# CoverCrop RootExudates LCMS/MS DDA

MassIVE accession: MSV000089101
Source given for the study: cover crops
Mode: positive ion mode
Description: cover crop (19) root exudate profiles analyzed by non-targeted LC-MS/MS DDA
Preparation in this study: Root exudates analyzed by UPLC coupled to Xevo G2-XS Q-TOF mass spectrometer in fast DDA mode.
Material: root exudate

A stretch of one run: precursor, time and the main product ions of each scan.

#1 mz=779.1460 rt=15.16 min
strong (>30%): 779.153
weak (<5%): 502.020 695.631 429.899 549.508 648.948 537.943 594.565 162.011 255.141 695.939

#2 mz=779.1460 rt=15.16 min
strong (>30%): 779.154
weak (<5%): 516.384 766.827 538.440 756.839 549.347 193.130 403.301 391.104 555.631 698.939 765.936 443.268

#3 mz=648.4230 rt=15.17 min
strong (>30%): 274.191 605.326 445.092 632.303 428.334 203.022 227.206 426.360 570.940 626.776 156.951 359.003 548.856

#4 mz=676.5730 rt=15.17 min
strong (>30%): 478.317 665.940 505.199 617.354 641.396 649.464 255.235 663.671 281.261 524.472 342.969 617.464

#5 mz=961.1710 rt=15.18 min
strong (>30%): 961.165
medium (5-30%): 598.568 319.158 552.321 891.929 342.388

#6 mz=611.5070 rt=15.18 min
strong (>30%): 293.208 570.392 454.840 164.924 302.969 334.238 335.890 223.076

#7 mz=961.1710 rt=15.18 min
strong (>30%): 961.170
medium (5-30%): 810.807 876.141 734.017 833.526

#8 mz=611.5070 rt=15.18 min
strong (>30%): 594.339 356.073 341.299 576.285
medium (5-30%): 530.994 357.148 390.942 420.423 570.372 371.878

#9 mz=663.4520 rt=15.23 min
strong (>30%): 663.459
medium (5-30%): 607.383 557.455 573.524
weak (<5%): 607.422 617.272 636.405

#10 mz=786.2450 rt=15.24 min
strong (>30%): 786.249 758.771 701.540
medium (5-30%): 722.309 215.146 745.411 512.156 566.956 422.292 474.257 489.374 534.988 730.400 175.142

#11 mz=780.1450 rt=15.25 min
strong (>30%): 780.136
medium (5-30%): 497.689 768.791 560.866 327.925 493.133 393.308 595.137

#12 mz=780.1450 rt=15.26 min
strong (>30%): 780.149
medium (5-30%): 458.173 324.247 275.127 421.114
weak (<5%): 212.904 718.593 479.104 70.894 231.125 303.049 545.369 692.313

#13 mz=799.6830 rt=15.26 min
strong (>30%): 425.019 763.685 60.056 324.133 545.361 403.057 503.106

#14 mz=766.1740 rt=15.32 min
strong (>30%): 766.173
medium (5-30%): 221.221 521.396 166.129 377.958 684.930 724.540 743.481
weak (<5%): 617.925 598.332 731.328

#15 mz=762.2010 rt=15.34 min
strong (>30%): 283.047 342.037 505.102 282.050 282.062 284.051 357.071 281.059 281.050
medium (5-30%): 325.097 762.203 432.099 283.035 634.920 507.098 591.707 717.743 355.076 431.083 639.498 715.477 433.096 417.037 285.058 423.990 675.503 505.133 223.078

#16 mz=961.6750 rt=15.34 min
strong (>30%): 961.668
medium (5-30%): 269.966 650.454 462.854 367.821 536.685 353.917
weak (<5%): 758.838

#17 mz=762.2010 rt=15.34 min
strong (>30%): 762.206 281.044 507.107 281.056 416.039 507.136 283.049 221.076 359.074 391.287 508.100
medium (5-30%): 431.085 432.103 221.089 282.047 358.041 173.161 417.038 432.085 505.110 223.087 697.623 222.084 415.036 298.090 504.095 357.071 355.067

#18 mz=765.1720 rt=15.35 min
strong (>30%): 765.179
medium (5-30%): 436.100
weak (<5%): 683.016 362.784 620.906 654.342 319.272 724.915 141.906

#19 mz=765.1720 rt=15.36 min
strong (>30%): 765.177
weak (<5%): 761.871 617.073 428.181 597.324 123.119 522.159 742.147 331.967 419.859 724.965

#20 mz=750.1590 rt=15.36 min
strong (>30%): 750.162
medium (5-30%): 283.266 273.104 634.247 63.921 179.115 255.234

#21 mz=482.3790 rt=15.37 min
strong (>30%): 441.298
medium (5-30%): 441.310 442.299 133.099 438.142 315.155 400.970 196.131 326.906 134.945 283.171 177.125 398.233 369.089 177.114

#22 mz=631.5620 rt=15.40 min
strong (>30%): 479.032 596.986 317.086 378.232 590.191

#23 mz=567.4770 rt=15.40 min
strong (>30%): 372.939 401.145 385.287 543.571 273.156 522.246 245.117 384.929 527.135 528.423 317.115

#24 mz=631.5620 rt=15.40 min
strong (>30%): 530.151 531.437 273.208 468.177 366.094 483.524 585.342 590.256

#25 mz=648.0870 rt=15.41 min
strong (>30%): 607.401 641.469 400.242 362.930 357.108 452.226

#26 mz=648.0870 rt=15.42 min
strong (>30%): 633.680 296.227 393.831 107.967 568.098 602.380 196.043

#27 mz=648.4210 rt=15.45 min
strong (>30%): 335.905 552.340 424.385 588.920 289.171 619.412 139.080 603.400 177.031 491.279 513.041

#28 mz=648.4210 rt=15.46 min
strong (>30%): 620.405 450.297 609.246 612.107 80.953 472.970 608.413 100.112 365.336 344.004 295.004 407.985 495.263 547.339 551.332

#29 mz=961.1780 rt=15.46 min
strong (>30%): 961.164
medium (5-30%): 493.050 614.946 676.159 783.831 587.548
weak (<5%): 580.839 911.667 520.750

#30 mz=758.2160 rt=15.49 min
strong (>30%): 281.052 429.089
medium (5-30%): 503.110 282.056 504.124 221.087 430.088 355.068 341.016 356.073 415.043 415.030 504.098 147.069
weak (<5%): 147.077 342.025 416.039 355.082

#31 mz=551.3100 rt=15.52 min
strong (>30%): 495.270 439.211
medium (5-30%): 496.290 551.316 439.193 393.392 335.222 496.262 383.182 285.106 494.137 296.246 123.089 327.075 299.348 511.371
weak (<5%): 323.162 440.206

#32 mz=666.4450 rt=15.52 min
strong (>30%): 553.347 610.402 498.253 369.229 553.326 389.150 610.389
medium (5-30%): 283.164 528.256 552.328 609.403 641.891

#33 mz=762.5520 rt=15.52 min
strong (>30%): 663.453 100.112 664.471 607.402
medium (5-30%): 284.046 762.554 284.057 540.730 608.388 664.446 663.496 678.899 221.093 285.044 549.357 505.126 736.428 327.206 101.065 101.076 173.124 607.381 55.048 455.406 283.044 687.467 223.086 320.330

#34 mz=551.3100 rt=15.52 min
strong (>30%): 495.268 439.205
medium (5-30%): 496.266 383.155 440.193 327.091
weak (<5%): 496.347

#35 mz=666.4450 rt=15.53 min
strong (>30%): 409.779 666.447 315.252 553.334 625.495 607.255 582.290 493.423 609.401 467.120
medium (5-30%): 610.408 159.044 498.286 554.332 375.174 497.349 328.079 498.263 554.350 603.401 611.408 649.679

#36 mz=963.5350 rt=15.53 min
strong (>30%): 685.438 301.074
medium (5-30%): 686.437 686.474 645.956
weak (<5%): 543.183 686.405

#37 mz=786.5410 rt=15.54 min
strong (>30%): 124.088
medium (5-30%): 663.460 664.469 607.400 664.498 409.259 125.094
weak (<5%): 489.351 786.529

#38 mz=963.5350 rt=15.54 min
strong (>30%): 685.436
medium (5-30%): 301.074 963.531 686.442 923.453 503.128 834.529 927.407
weak (<5%): 687.457 622.191 790.533

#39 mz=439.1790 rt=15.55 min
strong (>30%): 327.084
medium (5-30%): 383.135 287.100 384.140 328.093 242.169
weak (<5%): 249.012 294.053

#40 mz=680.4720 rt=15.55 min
strong (>30%): 607.389 663.463
medium (5-30%): 551.330 663.436 664.459 409.225 486.983 402.254 662.782 376.025 616.994 391.953 261.142 402.762 298.925 453.315

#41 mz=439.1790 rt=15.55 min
strong (>30%): 327.080
medium (5-30%): 383.150 384.155 383.138 134.096 70.999 328.079
weak (<5%): 331.035 364.260 177.025 243.096

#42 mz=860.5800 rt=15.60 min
strong (>30%): 198.128
medium (5-30%): 812.731 778.537 608.398 756.548 202.150
weak (<5%): 350.346 199.134 607.103 778.943 768.991 310.013 372.920

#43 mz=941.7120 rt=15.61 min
strong (>30%): 279.096
medium (5-30%): 941.703 891.596 280.100 586.251 861.562 341.204 281.201
weak (<5%): 897.301 279.184

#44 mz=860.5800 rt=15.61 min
strong (>30%): 198.126
medium (5-30%): 199.129 205.042 702.355 860.592 341.973 199.199 666.457 819.912 434.092 605.881 181.109 775.135 91.053 778.971

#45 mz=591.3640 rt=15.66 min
strong (>30%): 433.288 423.061 421.049 496.260 247.048 252.150 439.162 495.259 551.341 535.279 551.162 255.082 426.337 495.272 517.462

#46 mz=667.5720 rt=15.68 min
strong (>30%): 650.619 311.296 323.164 465.351 472.378
medium (5-30%): 447.119 459.969 542.199 486.080 283.171 279.088 284.004 394.090

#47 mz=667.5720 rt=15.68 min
strong (>30%): 632.614 313.693 635.328 640.380 489.936 263.238 276.133 608.506 658.668 581.978 446.449 479.069 624.316 621.992 196.198 263.255 539.414 632.397 219.208

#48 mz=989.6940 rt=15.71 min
strong (>30%): 989.698
medium (5-30%): 281.038 117.083 688.836 910.702

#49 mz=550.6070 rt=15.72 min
strong (>30%): 495.265 172.077 255.054 128.074 210.144 327.074 445.338 468.956 123.077 417.988 496.262

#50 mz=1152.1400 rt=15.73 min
strong (>30%): 587.550 588.555
medium (5-30%): 1152.138 589.585 1110.745

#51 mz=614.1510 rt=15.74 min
strong (>30%): 358.079 358.064 133.088 359.063
medium (5-30%): 223.088 567.371 403.992 282.054 357.076 571.372 224.092 377.306 149.067 285.045 355.071 359.074 177.108 357.065 416.005 524.268 64.977 217.091
